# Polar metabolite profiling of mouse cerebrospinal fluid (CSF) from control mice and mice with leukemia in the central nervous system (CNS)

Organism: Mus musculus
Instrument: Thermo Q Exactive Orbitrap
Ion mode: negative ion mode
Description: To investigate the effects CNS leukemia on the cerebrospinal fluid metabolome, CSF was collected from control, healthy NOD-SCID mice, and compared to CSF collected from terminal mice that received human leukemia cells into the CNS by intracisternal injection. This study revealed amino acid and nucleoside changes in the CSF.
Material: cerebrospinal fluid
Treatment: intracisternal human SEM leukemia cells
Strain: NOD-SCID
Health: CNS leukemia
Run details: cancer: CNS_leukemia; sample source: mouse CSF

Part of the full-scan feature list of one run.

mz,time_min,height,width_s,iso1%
215.056,3.41,9.1e5,10,-
167.035,3.41,7.2e5,22,-
428.041,3.41,5.2e5,9,12
163.025,3.41,4.6e5,19,-
305.069,3.41,4.2e5,11,-
110.991,3.44,4.2e6,11,-
136.033,3.44,9.0e5,19,-
178.986,3.44,8.8e5,8,-
118.023,3.44,5.8e5,8,-
168.002,3.46,7.9e5,17,-
290.979,3.46,5.6e5,16,-
369.047,3.46,5.0e5,13,-
135.002,3.46,4.6e5,61,-
257.030,3.49,2.2e6,32,-
124.040,3.49,1.1e6,110,-
393.990,3.49,6.9e5,28,-
155.035,3.49,6.8e5,56,-
584.909,3.49,6.6e5,12,47
170.010,3.52,4.1e6,16,-
552.936,3.52,2.8e6,13,-
152.971,3.52,2.1e6,36,-
348.981,3.52,9.6e5,12,-
179.000,3.52,8.7e5,8,-
168.966,3.52,6.3e5,29,-
322.981,3.52,6.2e5,4,-
139.004,3.52,5.7e5,16,-
98.967,3.52,5.1e5,27,-
276.045,3.52,4.7e5,16,-
187.025,3.52,4.3e5,27,-
461.908,3.54,2.0e6,30,-
138.020,3.54,4.9e6,13,-
275.041,3.54,4.1e6,20,-
412.956,3.54,1.8e6,11,16
228.052,3.54,1.6e6,17,-
886.858,3.54,8.6e5,21,-
448.919,3.54,7.9e5,16,-
168.030,3.54,6.8e5,24,-
427.174,3.54,5.2e5,9,-
183.078,3.57,1.2e6,33,-
75.009,3.57,1.2e6,135,-
